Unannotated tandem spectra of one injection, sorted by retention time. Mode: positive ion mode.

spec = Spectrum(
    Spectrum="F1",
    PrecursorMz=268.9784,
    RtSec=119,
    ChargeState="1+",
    x=np.array([174.9638, 204.9707, 222.8038, 268.9778]),
    i=np.array([4, 3, 7, 100])
)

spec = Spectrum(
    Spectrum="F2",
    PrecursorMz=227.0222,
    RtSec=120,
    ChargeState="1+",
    x=np.array([69.0704, 86.0970, 210.9912, 216.8911, 222.7475, 227.0215]),
    i=np.array([38, 85, 47, 43, 34, 100])
)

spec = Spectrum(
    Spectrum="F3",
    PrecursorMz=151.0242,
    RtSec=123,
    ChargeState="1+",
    x=np.array([62.8857, 81.0703, 95.0858, 105.0701, 109.0651, 123.0806, 128.0190, 151.0242]),
    i=np.array([18, 38, 37, 22, 42, 27, 34, 100])
)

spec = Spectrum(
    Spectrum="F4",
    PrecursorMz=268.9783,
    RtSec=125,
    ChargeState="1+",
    x=np.array([63.0708, 224.1503, 248.2493, 268.9778]),
    i=np.array([3, 5, 3, 100])
)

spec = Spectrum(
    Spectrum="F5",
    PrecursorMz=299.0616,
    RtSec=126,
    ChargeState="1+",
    x=np.array([73.0471, 136.0617, 137.0648, 164.0933, 165.0954, 268.9958, 283.0294, 285.0281, 299.0617]),
    i=np.array([10, 9, 9, 12, 10, 7, 18, 22, 100])
)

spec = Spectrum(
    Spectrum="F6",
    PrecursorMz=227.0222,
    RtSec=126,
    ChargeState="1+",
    x=np.array([69.0706, 86.0967, 90.9772, 203.9381, 210.9913, 216.8906, 220.9420]),
    i=np.array([26, 100, 24, 24, 28, 29, 50])
)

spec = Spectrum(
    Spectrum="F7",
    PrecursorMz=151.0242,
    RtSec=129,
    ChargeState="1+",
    x=np.array([81.0703, 95.0860, 109.0649, 109.1014, 123.0445, 123.0812, 128.0192, 151.0242]),
    i=np.array([34, 46, 42, 22, 22, 23, 23, 100])
)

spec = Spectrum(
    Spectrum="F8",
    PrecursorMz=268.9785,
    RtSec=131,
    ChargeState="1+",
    x=np.array([73.4775, 100.6128, 110.2775, 145.3785, 170.1554, 224.1572, 268.9778]),
    i=np.array([2, 3, 3, 3, 3, 4, 100])
)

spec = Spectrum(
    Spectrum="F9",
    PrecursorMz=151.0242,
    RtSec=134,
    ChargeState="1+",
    x=np.array([67.0548, 81.0703, 95.0499, 95.0859, 105.0697, 107.0858, 109.0650, 117.9665, 123.0802, 151.0246]),
    i=np.array([23, 34, 24, 51, 24, 28, 32, 28, 27, 100])
)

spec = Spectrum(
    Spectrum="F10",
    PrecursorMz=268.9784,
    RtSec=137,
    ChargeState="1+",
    x=np.array([50.9979, 173.0671, 173.2255, 179.7791, 210.1317, 268.9779]),
    i=np.array([2, 3, 2, 2, 6, 100])
)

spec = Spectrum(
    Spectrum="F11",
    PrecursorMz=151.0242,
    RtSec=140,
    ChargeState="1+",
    x=np.array([81.0704, 95.0859, 109.0649, 109.1018, 117.9662, 123.0804, 123.1165, 128.0191, 128.9227, 151.0238]),
    i=np.array([34, 50, 53, 34, 40, 33, 31, 32, 27, 100])
)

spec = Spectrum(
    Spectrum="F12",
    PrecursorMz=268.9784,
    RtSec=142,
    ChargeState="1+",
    x=np.array([50.0941, 54.4901, 57.4434, 84.7297, 87.9435, 89.5814, 144.4926, 268.9777]),
    i=np.array([3, 2, 3, 3, 3, 3, 3, 100])
)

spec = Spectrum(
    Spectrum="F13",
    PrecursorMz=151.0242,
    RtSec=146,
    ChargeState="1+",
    x=np.array([81.0703, 91.0574, 93.0702, 95.0858, 109.0652, 109.1018, 123.0797, 133.0647, 133.1006, 151.0241]),
    i=np.array([41, 21, 39, 39, 55, 26, 23, 22, 22, 100])
)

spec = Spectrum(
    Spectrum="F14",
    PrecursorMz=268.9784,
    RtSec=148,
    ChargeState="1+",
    x=np.array([58.4790, 91.3762, 117.3265, 119.6011, 224.1376, 224.1595, 268.9781]),
    i=np.array([3, 3, 3, 3, 4, 4, 100])
)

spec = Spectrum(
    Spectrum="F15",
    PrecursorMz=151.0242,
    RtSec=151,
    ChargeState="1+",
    x=np.array([67.0549, 81.0706, 95.0857, 105.0704, 107.0854, 109.0651, 116.9667, 123.0808, 142.0693, 151.0236]),
    i=np.array([21, 21, 22, 19, 22, 44, 22, 23, 16, 100])
)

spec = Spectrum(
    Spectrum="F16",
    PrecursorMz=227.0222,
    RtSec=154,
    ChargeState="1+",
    x=np.array([54.0254, 69.0703, 73.0117, 82.0702, 86.0966, 90.9772, 143.9605, 167.9243, 216.8911]),
    i=np.array([29, 41, 28, 28, 100, 50, 34, 29, 61])
)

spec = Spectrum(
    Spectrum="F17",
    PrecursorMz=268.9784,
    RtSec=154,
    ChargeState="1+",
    x=np.array([84.1895, 103.5432, 127.7288, 163.5913, 213.9224, 268.9776]),
    i=np.array([3, 3, 3, 3, 3, 100])
)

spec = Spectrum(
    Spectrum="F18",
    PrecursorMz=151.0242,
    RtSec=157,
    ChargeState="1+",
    x=np.array([67.0548, 81.0704, 95.0859, 105.0699, 109.0651, 117.9659, 123.0442, 123.0803, 128.0196, 151.0247]),
    i=np.array([29, 47, 42, 36, 42, 35, 27, 39, 33, 100])
)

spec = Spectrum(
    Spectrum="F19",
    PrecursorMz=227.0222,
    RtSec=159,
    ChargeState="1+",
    x=np.array([69.0702, 86.0968, 203.9387, 216.8903]),
    i=np.array([24, 100, 46, 32])
)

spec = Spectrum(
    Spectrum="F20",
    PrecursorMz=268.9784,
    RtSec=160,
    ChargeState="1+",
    x=np.array([97.9474, 124.9565, 266.9984, 268.9778]),
    i=np.array([3, 3, 5, 100])
)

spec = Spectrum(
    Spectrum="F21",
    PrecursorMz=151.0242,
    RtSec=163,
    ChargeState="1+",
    x=np.array([67.0548, 95.0859, 105.0701, 107.0854, 109.0648, 109.1020, 117.9662, 123.0806, 128.0198, 151.0244]),
    i=np.array([21, 41, 48, 28, 53, 34, 36, 41, 24, 100])
)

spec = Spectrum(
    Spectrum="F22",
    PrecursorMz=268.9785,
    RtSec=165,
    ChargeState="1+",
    x=np.array([72.9301, 85.0907, 134.1663, 224.1610, 268.9776]),
    i=np.array([2, 3, 3, 3, 100])
)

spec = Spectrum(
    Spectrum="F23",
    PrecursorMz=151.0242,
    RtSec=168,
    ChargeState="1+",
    x=np.array([67.0549, 81.0704, 95.0494, 95.0859, 105.0697, 109.0652, 109.1012, 117.9663, 128.0203, 151.0240]),
    i=np.array([24, 42, 27, 54, 34, 51, 38, 25, 28, 100])
)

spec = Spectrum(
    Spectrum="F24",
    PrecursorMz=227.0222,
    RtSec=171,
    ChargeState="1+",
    x=np.array([69.0704, 84.0450, 86.0969, 90.9775, 126.9614, 182.1545, 188.8961, 216.8913, 220.1710, 220.1936]),
    i=np.array([31, 29, 100, 26, 26, 34, 38, 49, 44, 68])
)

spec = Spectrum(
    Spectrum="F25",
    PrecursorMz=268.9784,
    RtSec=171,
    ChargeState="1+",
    x=np.array([57.2317, 63.8665, 72.7797, 75.3316, 84.0813, 127.3201, 167.4686, 212.5753, 268.9778]),
    i=np.array([3, 3, 2, 2, 3, 3, 3, 3, 100])
)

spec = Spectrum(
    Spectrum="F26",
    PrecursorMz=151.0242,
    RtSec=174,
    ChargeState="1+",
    x=np.array([65.9715, 81.0707, 95.0855, 105.0702, 107.0857, 109.0650, 118.0357, 123.0804, 128.0192, 151.0239]),
    i=np.array([23, 44, 53, 49, 29, 43, 27, 36, 44, 100])
)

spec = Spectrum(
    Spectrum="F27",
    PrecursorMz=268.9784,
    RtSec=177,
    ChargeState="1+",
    x=np.array([57.0703, 85.6447, 130.6364, 218.6607, 266.9991, 268.9780]),
    i=np.array([4, 3, 3, 9, 4, 100])
)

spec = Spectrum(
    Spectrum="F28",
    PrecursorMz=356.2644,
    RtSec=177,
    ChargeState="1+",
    x=np.array([57.0706, 73.0475, 74.0471, 74.0970, 79.9163, 89.0603, 91.0579, 224.1659, 285.0107, 286.0092]),
    i=np.array([7, 11, 2, 100, 2, 4, 18, 2, 3, 10])
)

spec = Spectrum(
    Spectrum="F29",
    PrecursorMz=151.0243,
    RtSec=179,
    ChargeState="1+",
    x=np.array([67.0551, 81.0703, 95.0860, 109.1016, 123.0810, 128.0198, 133.1019, 151.0245]),
    i=np.array([30, 29, 40, 31, 31, 27, 29, 100])
)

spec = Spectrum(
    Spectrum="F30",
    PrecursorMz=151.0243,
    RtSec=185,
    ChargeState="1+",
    x=np.array([65.9865, 67.0547, 81.0704, 95.0498, 105.0703, 109.0648, 109.1016, 123.0800, 128.0194, 151.0242]),
    i=np.array([25, 24, 57, 34, 43, 35, 38, 46, 32, 100])
)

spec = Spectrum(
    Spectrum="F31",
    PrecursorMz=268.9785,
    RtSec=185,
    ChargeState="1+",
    x=np.array([70.0785, 81.8956, 146.9091, 224.1476, 268.9782]),
    i=np.array([3, 3, 3, 4, 100])
)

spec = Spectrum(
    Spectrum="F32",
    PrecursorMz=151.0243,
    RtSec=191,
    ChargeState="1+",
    x=np.array([55.0788, 71.0597, 81.0704, 95.0495, 95.0859, 107.0866, 109.1021, 117.9665, 123.0810, 151.0245]),
    i=np.array([27, 26, 38, 27, 45, 30, 28, 34, 33, 100])
)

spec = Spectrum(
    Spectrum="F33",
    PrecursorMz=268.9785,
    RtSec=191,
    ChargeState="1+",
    x=np.array([93.0625, 207.8187, 224.1554, 268.9781]),
    i=np.array([3, 4, 5, 100])
)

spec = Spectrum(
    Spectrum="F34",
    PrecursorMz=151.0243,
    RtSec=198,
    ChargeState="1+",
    x=np.array([81.0701, 95.0493, 95.0857, 100.0246, 105.0699, 107.0859, 109.0648, 109.1019, 123.0807, 151.0238]),
    i=np.array([48, 16, 32, 17, 23, 20, 27, 18, 26, 100])
)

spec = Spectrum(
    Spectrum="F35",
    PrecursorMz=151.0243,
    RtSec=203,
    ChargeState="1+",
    x=np.array([67.0548, 81.0705, 93.0704, 95.0858, 105.0700, 109.0650, 112.0243, 128.0190, 151.0244]),
    i=np.array([28, 40, 33, 44, 28, 26, 24, 27, 100])
)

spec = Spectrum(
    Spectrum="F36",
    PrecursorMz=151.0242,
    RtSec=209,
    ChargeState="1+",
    x=np.array([58.0246, 67.0547, 81.0700, 95.0859, 105.0699, 109.0649, 117.9657, 120.1143, 123.0807, 151.0243]),
    i=np.array([29, 38, 37, 61, 47, 50, 33, 27, 55, 100])
)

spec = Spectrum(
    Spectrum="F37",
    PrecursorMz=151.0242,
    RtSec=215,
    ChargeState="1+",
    x=np.array([67.0547, 81.0704, 93.0701, 95.0860, 105.0706, 109.0650, 109.1015, 123.0801, 140.9817, 151.0246]),
    i=np.array([32, 52, 29, 48, 37, 48, 44, 42, 33, 100])
)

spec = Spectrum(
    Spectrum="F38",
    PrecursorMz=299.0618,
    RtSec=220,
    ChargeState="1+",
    x=np.array([70.0889, 73.0475, 160.0083, 206.1310, 224.0771, 283.0306, 285.0291, 299.0617]),
    i=np.array([4, 10, 4, 5, 6, 18, 18, 100])
)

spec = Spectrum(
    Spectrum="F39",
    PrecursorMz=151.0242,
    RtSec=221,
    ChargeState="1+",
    x=np.array([67.0546, 81.0703, 95.0858, 105.0703, 109.0649, 109.1013, 123.0805, 123.1167, 133.1006, 151.0244]),
    i=np.array([40, 77, 71, 59, 45, 37, 57, 59, 34, 100])
)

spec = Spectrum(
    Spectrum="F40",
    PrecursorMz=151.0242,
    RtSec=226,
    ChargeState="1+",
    x=np.array([67.0544, 73.0811, 81.0702, 95.0494, 95.0861, 105.0704, 109.0650, 128.0195, 151.0236]),
    i=np.array([25, 22, 34, 25, 26, 32, 36, 27, 100])
)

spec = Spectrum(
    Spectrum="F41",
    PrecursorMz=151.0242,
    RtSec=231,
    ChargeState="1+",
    x=np.array([81.0701, 93.0370, 95.0858, 105.0700, 107.0863, 109.0651, 109.1014, 123.0807, 128.0191, 151.0242]),
    i=np.array([33, 22, 47, 25, 25, 55, 29, 28, 21, 100])
)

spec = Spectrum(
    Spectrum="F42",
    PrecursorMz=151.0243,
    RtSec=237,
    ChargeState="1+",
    x=np.array([67.0547, 81.0702, 91.0576, 95.0860, 105.0704, 109.0649, 109.1015, 123.0804, 128.0198, 151.0240]),
    i=np.array([36, 65, 28, 39, 37, 46, 29, 51, 46, 100])
)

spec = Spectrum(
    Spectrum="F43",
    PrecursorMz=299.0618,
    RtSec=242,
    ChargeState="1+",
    x=np.array([73.0472, 122.0763, 161.8419, 220.9465, 268.9997, 281.0497, 282.8984, 283.0303, 285.0286, 299.0617]),
    i=np.array([6, 5, 5, 11, 6, 6, 4, 16, 16, 100])
)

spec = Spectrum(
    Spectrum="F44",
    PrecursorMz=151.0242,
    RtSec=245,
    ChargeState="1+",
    x=np.array([67.0549, 81.0707, 95.0494, 95.0859, 109.0652, 117.9658, 123.0802, 123.1188, 128.0196, 151.0243]),
    i=np.array([27, 24, 26, 35, 65, 23, 35, 22, 29, 100])
)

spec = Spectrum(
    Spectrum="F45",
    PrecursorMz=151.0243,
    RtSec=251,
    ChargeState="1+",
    x=np.array([81.0705, 95.0860, 105.0703, 107.0855, 109.0650, 109.1013, 123.0808, 128.0188, 151.0244]),
    i=np.array([43, 50, 48, 27, 66, 34, 80, 25, 100])
)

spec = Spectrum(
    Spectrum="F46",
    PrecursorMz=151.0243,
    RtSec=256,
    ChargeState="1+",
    x=np.array([67.0550, 78.0592, 81.0708, 82.0147, 95.0499, 95.0864, 105.0700, 109.0655, 123.0814, 151.0238]),
    i=np.array([24, 24, 47, 22, 32, 44, 22, 51, 45, 100])
)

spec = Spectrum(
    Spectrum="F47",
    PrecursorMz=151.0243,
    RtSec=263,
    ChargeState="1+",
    x=np.array([81.0704, 93.0702, 95.0859, 105.0699, 107.0859, 109.0652, 109.1017, 123.0804, 128.0194, 151.0243]),
    i=np.array([24, 25, 50, 28, 39, 53, 30, 38, 35, 100])
)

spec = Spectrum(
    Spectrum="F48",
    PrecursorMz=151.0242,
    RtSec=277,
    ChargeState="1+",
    x=np.array([67.0548, 81.0705, 93.0704, 95.0861, 105.0701, 109.0653, 109.1013, 123.0806, 133.8505, 151.0246]),
    i=np.array([27, 50, 24, 43, 46, 49, 37, 57, 23, 100])
)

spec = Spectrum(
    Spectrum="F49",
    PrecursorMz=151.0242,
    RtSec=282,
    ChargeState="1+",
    x=np.array([67.0550, 95.0493, 95.0854, 105.0697, 107.0860, 109.0650, 109.1013, 123.0811, 128.0191, 151.0239]),
    i=np.array([34, 48, 45, 56, 34, 62, 45, 54, 50, 100])
)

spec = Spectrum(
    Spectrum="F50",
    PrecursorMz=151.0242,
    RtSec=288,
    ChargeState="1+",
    x=np.array([81.0701, 95.0495, 95.0861, 105.0699, 109.0651, 109.1014, 123.0809, 123.1169, 128.0194, 151.0244]),
    i=np.array([35, 19, 30, 31, 37, 30, 21, 18, 27, 100])
)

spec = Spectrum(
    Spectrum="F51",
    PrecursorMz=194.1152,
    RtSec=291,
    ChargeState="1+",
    x=np.array([58.0658, 135.0441, 141.9702, 149.0601, 170.9728, 170.9975, 188.9246, 194.1158]),
    i=np.array([17, 72, 9, 8, 11, 7, 28, 100])
)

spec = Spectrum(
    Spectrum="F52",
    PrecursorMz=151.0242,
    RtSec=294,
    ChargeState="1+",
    x=np.array([67.0549, 81.0703, 95.0494, 95.0861, 105.0701, 107.0864, 109.0653, 116.9663, 123.0805, 151.0247]),
    i=np.array([33, 46, 29, 69, 37, 47, 60, 34, 41, 100])
)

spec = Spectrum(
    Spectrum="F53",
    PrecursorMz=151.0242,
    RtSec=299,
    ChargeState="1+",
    x=np.array([81.0707, 93.0705, 95.0497, 95.0864, 105.0701, 107.0857, 109.0652, 123.0808, 128.0200, 151.0247]),
    i=np.array([75, 42, 100, 60, 52, 39, 77, 56, 45, 98])
)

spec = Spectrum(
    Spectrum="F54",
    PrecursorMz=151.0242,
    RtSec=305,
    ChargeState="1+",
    x=np.array([67.0550, 81.0704, 95.0861, 105.0707, 109.0649, 109.1019, 123.0445, 123.0805, 128.0191, 151.0243]),
    i=np.array([57, 83, 85, 35, 51, 45, 32, 75, 57, 100])
)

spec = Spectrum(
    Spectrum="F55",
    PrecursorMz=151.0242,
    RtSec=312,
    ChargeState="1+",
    x=np.array([81.0703, 91.0550, 95.0494, 95.0858, 107.0861, 109.0651, 123.0802, 123.1169, 128.0194, 151.0240]),
    i=np.array([66, 36, 48, 56, 50, 87, 43, 30, 39, 100])
)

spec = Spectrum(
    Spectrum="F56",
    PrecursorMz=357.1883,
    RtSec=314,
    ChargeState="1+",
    x=np.array([73.0473, 91.0580, 95.9259, 224.1894, 246.0056, 287.0076, 313.0363, 329.0342, 336.1866, 357.1878]),
    i=np.array([16, 24, 4, 6, 4, 12, 6, 9, 5, 100])
)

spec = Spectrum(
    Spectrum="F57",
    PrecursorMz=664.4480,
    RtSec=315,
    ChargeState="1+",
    x=np.array([57.0707, 74.0970, 89.0604, 303.3309]),
    i=np.array([9, 100, 11, 8])
)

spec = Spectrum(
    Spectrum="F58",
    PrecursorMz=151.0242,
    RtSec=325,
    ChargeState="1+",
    x=np.array([67.0548, 81.0704, 93.0706, 95.0863, 105.0704, 109.0653, 109.1016, 120.0087, 123.0805, 151.0245]),
    i=np.array([27, 55, 43, 45, 35, 58, 36, 20, 32, 100])
)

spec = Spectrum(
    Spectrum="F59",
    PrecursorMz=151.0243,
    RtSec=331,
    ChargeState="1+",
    x=np.array([67.0548, 81.0701, 93.0700, 95.0494, 95.0856, 109.0649, 109.1014, 123.0803, 123.1166, 151.0241]),
    i=np.array([47, 87, 58, 49, 80, 75, 58, 65, 57, 100])
)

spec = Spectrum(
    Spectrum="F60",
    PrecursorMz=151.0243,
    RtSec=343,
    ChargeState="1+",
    x=np.array([67.0546, 81.0704, 93.0704, 95.0860, 105.0699, 107.0856, 109.0658, 109.1013, 133.1012, 151.0244]),
    i=np.array([34, 93, 37, 64, 78, 33, 39, 70, 33, 100])
)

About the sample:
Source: Synechocystis sp. PCC 6803 substr. GT-T
Mass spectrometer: Q Exactive HF
Sample: extract: solid phase extraction; material: culture supernatant; setting: shaking flask culture
Data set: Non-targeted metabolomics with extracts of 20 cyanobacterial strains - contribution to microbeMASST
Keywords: Cyanobacteria, Non-targeted metabolomics
